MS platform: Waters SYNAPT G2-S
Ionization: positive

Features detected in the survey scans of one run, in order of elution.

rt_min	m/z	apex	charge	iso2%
15.98	334.332	2.3e2	-	-
15.98	118.064	2.3e2	-	-
15.99	609.370	2.2e2	1	-
15.99	100.956	2.9e2	-	-
16.00	372.341	2.4e2	-	-
16.00	598.327	4.2e2	-	-
16.00	277.213	3.3e2	-	-
16.00	531.398	2.7e2	-	-
16.00	587.855	2.5e2	-	-
16.01	113.963	3.6e2	-	-
16.01	194.116	2.7e2	-	-
16.03	587.357	3.5e2	2	-
16.03	136.060	2.2e2	-	-
16.03	349.159	2.2e2	-	-
16.04	310.304	3.3e2	-	-
16.04	310.311	2.4e2	-	-
16.05	171.146	3.2e2	-	-
16.05	113.963	2.9e2	-	-
16.06	163.074	4.4e2	-	-
16.07	171.147	4.0e2	-	-
16.07	376.295	3.4e2	-	-
16.07	402.354	2.5e2	-	-
16.07	621.317	2.3e2	-	-
16.08	115.957	2.9e2	-	-
16.10	621.326	3.3e2	1	-
16.11	100.956	3.2e2	-	-
16.11	133.929	3.1e2	-	-
16.11	419.973	2.6e2	-	-
16.11	170.094	2.3e2	-	-
16.11	335.218	2.3e2	-	-
16.11	534.819	2.3e2	-	-
16.11	541.270	2.3e2	-	-
16.12	499.352	2.7e2	-	-
16.12	543.836	3.8e2	2	-
16.13	653.395	3.7e2	-	-
16.14	284.328	3.9e2	-	-
16.14	521.319	4.3e2	2	-
16.15	595.309	2.4e2	-	-
16.15	587.355	3.1e2	-	-
16.15	124.086	2.2e2	-	-
